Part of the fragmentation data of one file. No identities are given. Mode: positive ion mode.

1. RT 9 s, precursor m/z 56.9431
55.9351 999
56.0500 37
56.9417 410
56.9649 105
57.1503 14

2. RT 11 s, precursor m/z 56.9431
55.9347 999
56.0494 32
56.0877 13
56.9425 269
56.9652 131
57.0525 20

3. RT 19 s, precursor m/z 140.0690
51.9389 66
54.9470 999
81.0554 264
82.9403 105
83.9300 690
96.0789 369
98.9593 58
120.9517 110

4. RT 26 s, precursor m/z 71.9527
43.9535 41
53.0387 65
53.9387 192
53.9740 9
54.9367 59
55.0532 67
55.9342 67
55.9574 84
56.0489 87
57.0571 206
71.9517 999

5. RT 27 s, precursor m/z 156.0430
52.9466 426
55.9339 109
56.9431 620
67.9345 309
68.9346 195
70.9478 85
77.0377 584
85.9446 680
86.9439 713
96.9389 980
100.0735 999
107.9548 277
112.0481 157

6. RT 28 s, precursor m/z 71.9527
42.0339 226
43.9536 438
55.0532 30
55.9336 182
55.9580 541
56.1808 27
57.0567 225
71.9518 999

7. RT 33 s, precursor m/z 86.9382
51.0219 105
53.9397 385
55.0553 41
56.9432 381
58.0656 144
69.9349 999
70.9416 930
86.9353 141

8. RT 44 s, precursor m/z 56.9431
55.9348 999
56.9425 222
56.9650 205

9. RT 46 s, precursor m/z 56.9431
55.9349 999
56.9422 183
56.9650 358

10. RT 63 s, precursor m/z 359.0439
96.9207 166
98.9192 60
112.8961 75
120.0001 51
134.0181 176
138.0518 90
199.9886 165
204.0210 62
225.9987 54
228.0187 63
237.0161 55
255.0259 66
257.0475 116
269.0484 684
270.0473 102
301.0404 387
315.0529 103
359.0421 999

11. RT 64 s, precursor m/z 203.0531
112.1102 924
112.1346 81
129.1388 999

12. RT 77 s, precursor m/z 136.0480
51.0077 842
94.9973 999

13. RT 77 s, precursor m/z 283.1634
80.9473 467
96.0772 34
99.0439 61
128.9324 87
130.9539 37
135.0012 213
136.0035 46
140.0690 599
146.0162 140
152.9858 62
164.9297 146
166.0835 999
167.0828 106
174.9845 56
196.0202 31

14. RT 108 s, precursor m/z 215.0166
72.0789 999
77.0180 990
77.0520 40
82.0650 769
83.0688 956
84.9590 200
96.0499 92
96.0682 492
115.0748 732
125.0678 488
126.0885 346
138.0552 680
142.9805 183
151.0164 287
169.1320 177
171.0725 620
171.0967 548
215.0143 455

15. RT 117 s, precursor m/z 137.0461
55.0235 268
67.0229 73
82.0334 301
91.0474 108
92.0175 80
92.0508 222
94.0331 541
108.0454 38
110.0277 999
119.0278 992
120.0113 74

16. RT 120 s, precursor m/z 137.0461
55.0220 278
67.0216 70
82.0316 289
91.0455 102
92.0157 68
92.0490 307
94.0314 508
108.0430 30
110.0258 999
119.0259 993
120.0099 68
120.0430 33

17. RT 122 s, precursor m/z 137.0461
55.0220 282
67.0216 65
82.0318 315
91.0454 104
92.0157 68
92.0491 289
94.0313 461
108.0434 48
110.0258 999
119.0258 970
120.0099 94

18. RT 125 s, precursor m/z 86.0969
41.0332 601
42.0283 171
44.0440 999
56.0432 605
57.0510 738
58.0586 60
69.0630 73
70.0579 84

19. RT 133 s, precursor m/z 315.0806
72.0741 53
80.0402 32
124.0306 66
136.0289 94
137.0982 138
138.0444 91
154.0023 75
156.0167 55
163.0752 34
182.0344 999
183.0356 41
211.0567 51
225.0712 36
239.0552 145
253.0706 58
256.0567 35
257.0663 722

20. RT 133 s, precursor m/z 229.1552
58.0597 130
59.0677 45
60.0755 248
70.0592 770
114.0482 107
116.0639 36
124.0685 115
142.0788 999
170.0729 44

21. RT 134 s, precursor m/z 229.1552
58.0600 217
59.0675 55
60.0754 274
70.0591 751
96.0741 31
114.0479 86
114.0846 46
124.0686 119
126.0829 38
142.0787 999
170.0741 72

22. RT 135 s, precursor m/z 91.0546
41.0344 105
51.0181 49
63.0178 73
65.0335 999

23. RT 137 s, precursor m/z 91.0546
41.0337 82
51.0175 57
63.0169 89
65.0324 999

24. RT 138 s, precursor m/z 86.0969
41.0339 637
42.0289 64
43.0494 544
44.0445 999
56.0439 232
57.0517 274
70.0587 34

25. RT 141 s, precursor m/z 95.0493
41.0346 95
51.0184 222
65.0335 31
67.0493 40
77.0332 999

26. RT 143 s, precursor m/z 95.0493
41.0348 46
51.0183 348
65.0334 34
67.0485 32
77.0330 999

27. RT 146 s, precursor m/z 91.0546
41.0346 116
51.0190 63
63.0179 106
65.0339 999

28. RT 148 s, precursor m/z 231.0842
70.0601 521
71.0640 241
84.0752 203
89.0049 278
109.0704 189
113.0063 183
123.0849 201
127.0146 132
127.0784 367
130.0795 216
142.9936 200
143.0848 999
144.0860 340
168.9608 277
171.0475 124
171.1085 251
172.0965 373
189.1265 336

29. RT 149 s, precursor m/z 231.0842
59.0691 251
70.0617 446
71.0669 318
74.0843 202
84.0390 165
84.0772 999
98.9724 161
100.9260 170
127.0826 299
128.0491 176
128.0690 134
130.0800 295
141.0306 172
144.0849 281
144.1079 190
153.0329 127
171.1065 191
231.0848 128

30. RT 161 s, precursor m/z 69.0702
40.9873 53
41.0388 999
42.0339 170
43.0546 81
53.0014 42

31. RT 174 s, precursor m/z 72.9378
42.0343 402
43.0177 112
43.0368 44
44.0502 84
44.9803 169
44.9921 155
55.0547 342
55.9349 374
55.9566 102
56.0496 77
56.0583 127
57.0569 436
58.0603 50
72.9371 999

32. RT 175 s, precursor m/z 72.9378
42.0337 58
43.0377 56
44.0137 42
44.9805 142
44.9974 70
45.0339 69
55.0545 54
55.9349 999
55.9573 56
56.0491 71
56.4661 33
57.0583 452
58.0426 110
58.0610 49
72.9370 760

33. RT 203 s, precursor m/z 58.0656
41.0391 279
42.0346 302
43.0421 999
58.0649 185

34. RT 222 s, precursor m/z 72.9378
41.0254 41
42.0335 95
44.9790 40
44.9981 31
55.0543 233
55.9346 999
56.0494 42
56.9653 76
57.0561 110
72.9367 630

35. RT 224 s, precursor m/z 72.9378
42.0105 39
42.0356 143
43.0373 124
43.9534 39
44.9800 36
44.9924 51
55.0178 47
55.0538 94
55.9348 955
56.0498 92
57.0571 113
57.9881 57
72.9376 999

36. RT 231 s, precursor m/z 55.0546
53.0034 999

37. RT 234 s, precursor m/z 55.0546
40.0298 999

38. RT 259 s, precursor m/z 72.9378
41.0146 38
42.0350 26
43.0374 65
44.9777 21
44.9973 39
45.0337 43
55.0555 18
55.9349 447
56.0490 44
56.2808 14
56.4473 15
57.0579 211
58.0605 61
72.9371 999

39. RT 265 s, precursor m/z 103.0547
51.0135 169
77.0276 999

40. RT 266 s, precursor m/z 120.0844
77.0277 575
91.0426 220
93.0580 76
103.0426 999

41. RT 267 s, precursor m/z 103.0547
51.0135 155
77.0276 999

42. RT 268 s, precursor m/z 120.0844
77.0277 565
91.0426 218
93.0581 76
103.0426 999

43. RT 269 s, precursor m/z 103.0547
51.0133 159
77.0274 999

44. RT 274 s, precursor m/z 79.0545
51.0135 489
53.0289 71
77.0275 999

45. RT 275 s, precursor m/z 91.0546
41.0300 106
51.0133 57
63.0126 71
65.0282 999

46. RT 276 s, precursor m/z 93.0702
51.0136 355
65.0284 57
77.0276 999
78.0350 44
91.0423 195

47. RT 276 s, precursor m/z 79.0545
51.0136 462
53.0290 76
77.0275 999

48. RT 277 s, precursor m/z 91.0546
41.0299 140
51.0135 48
63.0124 88
65.0282 999

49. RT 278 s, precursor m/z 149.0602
77.0274 492
79.0429 989
91.0421 117
93.0581 99
103.0419 999
107.0367 73

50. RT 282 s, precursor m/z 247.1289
72.0702 999
84.0332 622
118.0736 157
130.0374 86
156.0882 79
184.0832 190
230.0888 38

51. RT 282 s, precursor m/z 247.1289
55.0448 42
72.0703 999
84.0331 583
102.0440 36
118.0739 190
130.0367 77
156.0881 59
184.0832 228
230.0891 38

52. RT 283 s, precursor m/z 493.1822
120.0753 438
152.0650 104
166.0807 999
167.0839 36

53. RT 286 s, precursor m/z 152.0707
43.0161 206
65.0369 199
82.0625 40
92.0460 102
93.0306 255
93.0528 38
110.0569 999
152.0679 72

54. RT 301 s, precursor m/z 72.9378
43.0008 25
44.9922 113
55.0535 68
55.9347 785
56.0578 54
56.9653 81
57.0569 100
72.9373 999

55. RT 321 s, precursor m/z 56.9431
42.0347 38
56.9424 999

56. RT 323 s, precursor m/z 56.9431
41.0394 95
42.0354 64
56.9424 999

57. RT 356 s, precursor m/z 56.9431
42.0346 329
56.9423 999

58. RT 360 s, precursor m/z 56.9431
41.0267 103
42.0339 370
56.9422 999

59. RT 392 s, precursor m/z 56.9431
41.0259 67
42.0341 207
56.9424 999

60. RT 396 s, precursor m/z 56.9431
42.0342 87
42.9546 131
56.9424 999

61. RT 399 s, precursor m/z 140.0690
50.9531 94
51.9381 80
54.9470 658
57.9337 54
60.9852 47
65.9395 106
68.9418 63
70.9419 230
79.0557 63
80.0484 51
81.0557 82
83.9296 999
94.9802 199
95.9725 230
96.0780 523
98.9351 56
111.9394 56
140.0661 121

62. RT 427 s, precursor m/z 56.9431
41.0257 92
42.0347 205
56.9425 999

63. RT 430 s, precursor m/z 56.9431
41.0254 44
42.0344 121
42.9532 14
56.9426 999

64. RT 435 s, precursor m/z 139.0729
40.9877 120
51.0080 126
56.9658 226
67.0519 61
80.9638 124
81.0192 999
81.0580 58
82.9779 59
83.9295 78
93.0580 117
95.0482 77
97.9311 89
98.0617 64
103.0351 64
105.0166 115
120.9535 354
120.9953 72
122.0947 59

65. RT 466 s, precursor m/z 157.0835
43.0131 279
52.9481 949
54.9470 112
55.9571 414
56.9644 465
58.0639 140
69.0277 292
72.9362 322
72.9868 248
78.9840 134
82.9804 111
83.9288 300
84.9370 113
87.0019 669
96.9370 999
98.9516 108
112.9898 133
130.0642 243

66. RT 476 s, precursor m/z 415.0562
110.0718 129
138.0657 892
139.0684 34
234.9914 65
372.0464 137
415.0561 999

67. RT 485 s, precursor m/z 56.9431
42.0354 38
54.9371 44
56.9427 999

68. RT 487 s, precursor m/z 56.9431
42.0337 63
56.9428 999

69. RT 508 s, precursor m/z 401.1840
96.9963 119
125.0274 92
155.0381 161
169.0177 149
183.0690 999
184.0718 43
187.0549 32
209.0489 50
213.0720 45
215.0498 52
227.0592 736
227.1218 34
271.1109 74
285.1006 49

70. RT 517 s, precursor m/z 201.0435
43.0178 30
67.0534 41
70.9575 148
72.9874 30
84.9598 999
96.9959 230
114.9965 56
128.9984 61
168.9935 37

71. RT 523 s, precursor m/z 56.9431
42.0344 122
56.9423 999

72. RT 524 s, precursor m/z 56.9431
42.0345 240
56.9422 999

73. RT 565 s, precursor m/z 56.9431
42.0335 72
56.9421 999

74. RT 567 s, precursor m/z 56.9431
41.0254 79
42.0344 351
54.9899 33
56.9425 999

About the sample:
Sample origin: Homo sapiens
Instrument: 6545 Q-TOF LC/MS
Dose: 25 uL injection
Project: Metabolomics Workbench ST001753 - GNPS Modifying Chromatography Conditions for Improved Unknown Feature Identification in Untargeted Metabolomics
